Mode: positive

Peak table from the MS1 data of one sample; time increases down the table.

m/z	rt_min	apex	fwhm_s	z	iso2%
113.961	2.64	3.3e1	6	-	-
142.982	2.66	4.1e0	6	-	-
182.979	2.67	1.0e1	3	-	-
462.204	2.72	1.8e1	4	-	-
309.134	2.72	8.1e0	4	-	-
314.094	2.72	7.1e0	2	-	-
180.059	2.73	1.3e1	4	-	-
101.045	2.73	8.7e0	3	-	-
412.005	2.73	4.1e0	4	-	-
130.969	2.74	5.2e1	7	-	-
115.963	2.74	7.4e0	7	-	-
155.069	2.74	4.1e0	3	-	-
112.077	2.77	7.1e0	4	-	-
112.957	2.77	7.1e0	3	-	-
339.105	2.78	1.0e1	4	-	-
141.956	2.80	5.0e1	6	-	-
130.971	2.81	5.6e1	10	-	-
423.174	2.82	3.3e1	3	-	-
202.952	2.82	1.8e1	3	-	-
125.983	2.82	4.1e0	3	-	-
157.045	2.83	6.1e0	4	-	-
113.967	2.84	3.1e1	13	-	-
137.056	2.86	5.1e0	4	-	-
110.013	2.87	8.1e0	4	-	-
165.050	2.88	7.1e0	2	-	-
128.946	2.89	2.1e1	5	-	-
114.983	2.91	1.3e1	4	-	-
142.964	2.93	6.7e0	7	-	-
157.997	2.93	2.2e1	4	-	-
100.511	2.94	7.1e0	3	-	-
335.102	2.95	2.3e1	3	-	-
159.960	2.95	9.3e0	5	-	-
186.955	2.96	3.0e1	5	-	-
111.022	2.98	4.4e1	5	-	-
113.968	2.98	3.5e1	6	-	-
110.017	2.99	1.4e1	6	-	-
102.089	3.00	8.1e0	5	-	-
156.959	3.01	1.1e1	3	-	-
261.124	3.04	7.2e1	5	-	-
186.959	3.04	4.0e1	6	-	-
186.984	3.04	1.7e1	3	-	-
157.029	3.05	7.1e0	5	-	-
151.945	3.06	5.1e0	5	-	-
113.017	3.08	5.1e0	5	-	-
139.028	3.09	1.3e1	4	-	-
111.977	3.09	9.9e0	5	-	-
155.004	3.09	9.6e0	4	-	-
110.020	3.11	2.1e1	4	-	-
130.969	3.12	5.9e1	7	-	-
158.002	3.13	2.5e1	4	-	-
143.042	3.13	9.1e0	8	-	-
224.013	3.15	6.1e0	6	-	-
151.067	3.15	5.8e0	4	-	-
184.979	3.15	1.2e1	8	-	-
100.504	3.15	6.1e0	4	-	-
111.022	3.16	5.0e1	5	-	-
441.091	3.18	4.7e1	4	-	-
420.147	3.23	7.8e1	4	-	-
127.041	3.24	9.1e0	3	-	-
143.038	3.24	4.7e0	4	-	-
114.971	3.26	1.3e1	5	-	-
210.926	3.26	7.1e0	4	-	-
128.955	3.27	2.5e1	6	-	-
100.508	3.28	7.1e0	5	-	-
727.195	3.29	4.3e1	4	-	-
186.963	3.30	4.3e1	6	-	-
128.960	3.31	2.3e1	3	-	-
126.969	3.32	8.1e0	5	-	-
111.967	3.32	5.8e0	5	-	-
147.047	3.33	5.1e0	4	-	-
514.090	3.34	1.0e1	4	-	-
114.975	3.35	1.4e1	8	-	-
111.024	3.36	5.5e1	22	-	-
128.954	3.36	3.4e1	5	-	-
129.043	3.36	9.1e0	4	-	-
143.952	3.37	5.1e0	3	-	-
130.968	3.38	6.2e1	3	-	-
114.099	3.38	7.4e0	3	-	-
100.505	3.39	6.1e0	4	-	-
169.987	3.40	9.2e0	5	-	-
139.958	3.40	8.1e0	4	-	-
624.168	3.42	9.1e1	2	-	-
743.207	3.42	2.5e1	5	-	-
110.520	3.42	6.5e0	4	-	-
233.994	3.42	5.8e1	2	-	-
340.123	3.42	8.1e0	6	-	-
333.150	3.43	1.0e1	4	-	-
147.051	3.44	3.6e1	5	-	-
149.952	3.47	1.4e1	3	-	-
141.959	3.48	4.1e1	4	-	-
100.521	3.50	9.1e0	4	-	-
501.098	3.50	4.1e0	3	-	-
153.003	3.50	4.1e0	5	-	-
141.964	3.51	4.8e1	5	-	-
208.972	3.51	6.1e0	4	-	-
114.968	3.52	9.1e0	3	-	-
113.963	3.53	2.2e1	3	-	-
154.997	3.53	1.2e1	5	-	-
381.104	3.56	3.5e1	3	-	-
457.103	3.59	2.6e1	3	-	-
619.142	3.59	2.1e1	4	-	-
608.092	3.61	9.4e1	2	-	-
1183.260	3.61	7.1e1	2	-	-
683.071	3.62	1.7e1	6	-	-
113.967	3.63	2.7e1	3	-	-
130.970	3.64	6.2e1	11	-	-
439.189	3.64	5.1e1	3	-	-
111.022	3.66	5.2e1	9	-	-
102.033	3.67	1.4e1	5	-	-
113.969	3.69	3.9e1	10	-	-
129.031	3.69	1.1e1	3	-	-
112.024	3.70	1.5e1	8	-	-
186.961	3.71	4.4e1	5	-	-
102.011	3.72	1.6e1	5	-	-
158.005	3.75	2.4e1	5	-	-
169.974	3.75	1.3e1	3	-	-
117.933	3.76	6.1e0	4	-	-
141.963	3.77	4.3e1	5	-	-
143.963	3.78	1.3e1	3	-	-
597.139	3.80	8.8e1	3	-	-
680.070	3.80	8.6e1	4	-	-
676.059	3.80	1.6e1	6	-	-
1795.144	3.81	7.4e1	4	-	-
1186.341	3.82	2.1e1	4	-	-
620.134	3.85	1.2e1	4	-	-
102.022	3.85	1.1e1	8	-	-
130.966	3.86	5.7e1	5	-	-
568.143	3.89	1.0e2	3	-	-
1168.248	3.89	4.6e1	3	-	-
589.128	3.89	1.7e1	4	-	-
411.196	3.93	1.0e2	3	-	-
172.006	3.97	1.6e1	3	-	-
177.054	3.97	2.3e1	4	-	-
111.021	3.98	6.3e1	14	-	-
112.019	4.00	1.7e1	4	-	-
139.034	4.00	1.4e1	4	-	-
110.017	4.01	1.6e1	6	-	-
142.964	4.01	1.6e1	5	-	-
337.058	4.02	6.8e1	4	-	-
130.970	4.03	6.7e1	6	-	-
566.653	4.06	4.5e1	4	-	-
1720.285	4.06	1.9e1	2	-	-
566.541	4.07	5.3e1	3	-	-
1521.224	4.08	6.6e1	3	-	-
101.046	4.08	9.1e0	6	-	-
431.098	4.13	1.5e1	3	-	-
375.132	4.15	8.8e1	3	-	-
568.860	4.16	3.1e1	5	-	-
610.248	4.17	4.0e1	5	-	-
375.122	4.19	1.0e2	3	-	-
113.961	4.19	2.6e1	7	-	-
111.021	4.20	5.7e1	6	-	-
141.957	4.20	4.4e1	6	-	-
128.965	4.22	2.1e1	6	-	-
158.007	4.27	2.8e1	5	-	-
594.202	4.27	2.1e1	4	-	-
365.087	4.30	6.9e1	3	-	-
111.022	4.30	5.3e1	12	-	-
149.943	4.31	7.1e0	4	-	-
128.956	4.32	2.9e1	3	-	-
375.107	4.33	1.0e1	5	-	-
186.960	4.35	5.9e1	10	-	-
113.965	4.35	4.2e1	13	-	-
145.953	4.35	9.1e0	4	-	-
141.962	4.36	4.1e1	5	-	-
182.963	4.36	1.4e1	3	-	-
114.976	4.37	9.1e0	4	-	-
406.561	4.39	3.0e1	3	-	-
147.046	4.39	2.1e1	3	-	-
129.999	4.40	7.0e0	4	-	-
398.057	4.41	1.1e1	5	-	-
841.130	4.42	1.0e2	3	-	-
679.103	4.42	9.5e1	3	-	-
545.196	4.45	6.5e1	3	-	-
365.083	4.49	2.2e1	3	-	-
130.968	4.50	7.1e1	18	-	-
771.174	4.51	4.4e1	4	-	-
596.176	4.52	7.7e1	5	-	-
111.022	4.53	6.5e1	4	-	-
128.957	4.57	3.4e1	4	-	-
100.509	4.57	1.1e1	5	-	-
115.966	4.57	9.1e0	8	-	-
159.959	4.59	1.2e1	3	-	-
112.519	4.60	8.1e0	5	-	-
113.015	4.62	5.1e0	3	-	-
110.018	4.63	2.1e1	10	-	-
369.108	4.64	1.0e2	4	-	-
113.967	4.64	3.2e1	5	-	-
131.970	4.64	5.1e0	5	-	-
358.145	4.65	7.8e1	3	-	-
559.158	4.65	4.4e1	5	-	-
538.230	4.66	1.0e2	2	-	-
137.060	4.66	3.2e1	3	-	-
625.137	4.68	2.3e1	6	-	-
610.247	4.68	9.0e0	3	-	-
147.047	4.68	9.0e1	3	-	-
331.150	4.68	8.1e1	5	-	-
545.191	4.69	7.9e1	4	-	-
231.970	4.69	8.1e0	4	-	-
594.266	4.70	1.8e1	5	-	-
589.190	4.71	4.1e1	3	-	-
831.222	4.74	3.5e1	3	-	-
156.971	4.74	2.1e1	4	-	-
182.976	4.74	2.2e1	4	-	-
102.017	4.76	1.2e1	7	-	-
143.958	4.76	9.1e0	5	-	-
654.215	4.77	8.4e0	6	-	-
577.152	4.79	8.4e1	5	-	-
113.965	4.79	3.8e1	7	-	-
186.952	4.81	4.5e1	7	-	-
141.960	4.82	5.2e1	6	-	-
158.005	4.83	2.6e1	5	-	-
165.053	4.84	1.6e1	3	-	-
854.122	4.85	7.0e1	3	-	-
147.048	4.85	4.3e1	4	-	-
834.179	4.85	2.1e1	3	-	-
746.383	4.85	1.1e1	2	-	-
809.161	4.87	4.0e1	3	-	-
110.022	4.89	2.4e1	6	-	-
139.018	4.90	1.5e1	2	-	-
852.202	4.93	1.7e1	4	-	-
433.085	4.96	9.1e1	3	-	-
182.194	4.96	5.2e1	3	-	-
113.965	4.96	4.0e1	7	-	-
355.122	4.98	4.9e1	3	-	-
347.082	5.00	6.4e1	5	-	-
169.984	5.00	1.5e1	5	-	-
672.202	5.01	6.3e1	4	-	-
139.027	5.01	9.6e0	5	-	-
596.144	5.02	2.2e1	6	-	-
733.213	5.03	9.9e0	4	-	-
111.021	5.04	7.9e1	31	-	-
158.005	5.04	2.7e1	5	-	-
130.969	5.07	7.3e1	12	-	-
186.961	5.07	6.0e1	7	-	-
100.507	5.08	1.7e1	9	-	-
111.982	5.08	9.2e0	4	-	-
130.002	5.09	1.2e1	7	-	-
139.024	5.09	1.0e1	4	-	-
156.960	5.10	1.3e1	6	-	-
113.968	5.12	3.6e1	4	-	-
551.194	5.12	1.3e1	3	-	-
114.970	5.12	9.4e0	4	-	-
569.180	5.13	1.0e2	5	-	-
158.005	5.13	3.4e1	4	-	-
141.957	5.14	4.8e1	3	-	-
607.160	5.14	1.0e1	3	-	-
111.975	5.14	8.6e0	5	-	-
112.016	5.15	3.4e1	17	-	-
182.985	5.15	2.3e1	6	-	-
130.966	5.16	8.6e1	7	-	-
128.958	5.16	3.8e1	4	-	-
111.516	5.18	1.1e1	4	-	-
130.972	5.20	7.5e1	4	-	-
169.986	5.20	1.8e1	6	-	-
503.192	5.21	8.1e1	2	-	-
101.050	5.21	1.1e1	5	-	-
520.193	5.22	3.0e1	3	-	-
786.700	5.23	6.1e0	5	-	-
113.963	5.23	3.8e1	7	-	-
463.142	5.23	1.9e1	5	-	-
543.156	5.23	1.7e1	3	-	-
102.029	5.24	1.0e1	6	-	-
101.043	5.24	7.1e0	5	-	-
891.169	5.28	4.2e1	3	-	-
110.022	5.28	2.7e1	8	-	-
881.175	5.28	9.1e0	3	-	-
773.212	5.29	1.5e1	3	-	-
988.257	5.29	9.2e1	2	-	-
581.110	5.30	1.0e1	5	-	-
139.981	5.30	9.1e0	6	-	-
592.053	5.31	9.2e1	4	-	-
1530.245	5.31	5.1e1	3	-	-
787.195	5.31	1.4e1	4	-	-
509.106	5.32	1.7e1	3	-	-
464.135	5.34	8.0e1	4	-	-
111.983	5.34	7.2e0	5	-	-
520.239	5.37	6.4e1	4	-	-
313.080	5.37	1.6e1	6	-	-
141.960	5.38	4.7e1	3	-	-
101.043	5.38	7.4e0	3	-	-
835.233	5.39	3.2e1	4	-	-
185.104	5.39	1.0e1	3	-	-
131.965	5.39	8.4e0	5	-	-
525.104	5.40	1.0e1	2	-	-
520.227	5.41	8.6e1	5	-	-
141.963	5.41	4.9e1	5	-	-
171.995	5.41	2.4e1	4	-	-
100.504	5.41	1.2e1	4	-	-
523.134	5.42	9.1e0	3	-	-
187.979	5.43	8.1e0	4	-	-
100.507	5.44	1.4e1	5	-	-
128.953	5.45	3.7e1	8	-	-
234.928	5.45	8.1e0	4	-	-
171.988	5.49	1.8e1	5	-	-
110.018	5.50	3.0e1	13	-	-
479.116	5.50	1.4e1	3	-	-
749.156	5.52	5.1e0	5	-	-
492.111	5.54	1.9e1	2	-	-
743.228	5.54	1.2e1	3	-	-
112.016	5.55	4.3e1	6	-	-
129.034	5.55	7.2e0	5	-	-
836.246	5.56	1.7e1	3	-	-
101.070	5.56	8.1e0	4	-	-
110.016	5.57	2.5e1	3	-	-
159.956	5.57	1.3e1	7	-	-
169.977	5.58	1.5e1	4	-	-
115.963	5.59	9.1e0	3	-	-
111.982	5.60	1.1e1	5	-	-
143.040	5.61	1.0e1	4	-	-
258.912	5.62	8.6e0	4	-	-
158.005	5.63	3.5e1	14	-	-
102.029	5.63	1.1e1	9	-	-
149.953	5.64	2.3e1	4	-	-
184.981	5.64	1.8e1	5	-	-
100.506	5.65	8.9e0	3	-	-
784.118	5.68	6.1e0	5	-	-
567.167	5.70	7.8e1	4	-	-
102.092	5.71	1.1e1	8	-	-
143.953	5.71	9.4e0	3	-	-
775.223	5.72	9.1e0	4	-	-
130.022	5.73	8.5e0	6	-	-
186.958	5.74	8.4e1	11	-	-
771.211	5.75	8.1e1	4	-	-
802.251	5.75	1.1e1	4	-	-
141.963	5.76	4.7e1	6	-	-
100.511	5.77	1.6e1	6	-	-
833.161	5.77	9.1e0	3	-	-
139.031	5.78	1.2e1	3	-	-
666.234	5.80	6.7e1	5	-	-
413.047	5.82	5.5e1	4	-	-
201.012	5.83	1.1e1	5	-	-
689.191	5.83	1.2e1	2	-	-
156.981	5.85	1.7e1	5	-	-
128.953	5.87	3.5e1	6	-	-
112.019	5.88	4.4e1	5	-	-
143.955	5.88	1.2e1	6	-	-
508.136	5.89	7.1e0	6	-	-
258.918	5.89	5.1e0	5	-	-
102.030	5.91	1.3e1	6	-	-
111.978	5.91	9.2e0	4	-	-
111.516	5.92	1.4e1	7	-	-
113.967	5.95	4.2e1	21	-	-
689.202	5.95	3.3e1	4	-	-
100.513	5.95	2.0e1	6	-	-
143.960	5.96	1.3e1	7	-	-
1464.005	5.97	4.1e1	4	-	-
111.513	5.97	9.8e0	5	-	-
128.954	5.98	4.8e1	3	-	-
171.989	5.99	1.7e1	4	-	-
111.986	5.99	1.3e1	6	-	-
130.009	6.00	1.7e1	7	-	-
111.021	6.01	1.0e2	18	-	-
469.090	6.04	3.1e1	4	-	-
102.093	6.04	8.1e0	4	-	-
171.995	6.05	2.4e1	7	-	-
111.532	6.05	9.7e0	4	-	-
161.007	6.05	5.1e0	5	-	-
673.210	6.06	1.5e1	6	-	-
681.252	6.06	1.4e1	5	-	-
143.953	6.07	1.1e1	5	-	-
681.138	6.08	1.4e1	5	-	-
527.153	6.09	1.6e1	4	-	-
159.967	6.10	2.4e1	12	-	-
1704.808	6.11	1.2e1	5	-	-
110.018	6.11	2.9e1	4	-	-
830.223	6.11	5.3e0	4	-	-
128.955	6.13	3.8e1	8	-	-
145.942	6.13	1.5e1	4	-	-
171.153	6.14	7.1e0	4	-	-
131.970	6.16	7.1e0	6	-	-
110.019	6.18	3.1e1	3	-	-
1123.455	6.18	4.1e0	4	-	-
149.949	6.19	2.0e1	3	-	-
112.513	6.19	1.2e1	4	-	-
126.951	6.19	4.1e0	4	-	-
112.015	6.20	4.9e1	14	-	-
111.983	6.21	1.2e1	4	-	-
113.018	6.21	1.1e1	5	-	-
141.958	6.22	5.4e1	8	-	-
156.964	6.24	2.3e1	6	-	-
159.967	6.27	1.8e1	5	-	-
179.145	6.28	7.4e1	4	-	-
431.151	6.28	2.9e1	7	-	-
110.021	6.29	4.1e1	12	-	-
111.523	6.31	1.7e1	4	-	-
102.005	6.31	5.1e0	6	-	-
141.961	6.33	5.0e1	12	-	-
612.235	6.34	8.6e0	5	-	-
169.976	6.35	1.3e1	7	-	-
126.969	6.36	6.1e0	4	-	-
156.956	6.37	2.1e1	8	-	-
184.985	6.38	2.2e1	4	-	-
140.991	6.39	7.1e0	5	-	-
143.036	6.39	6.1e0	5	-	-
158.001	6.45	3.0e1	6	-	-
115.980	6.47	7.1e0	3	-	-
111.523	6.49	1.5e1	9	-	-
110.018	6.53	4.3e1	11	-	-
102.009	6.53	9.1e0	4	-	-
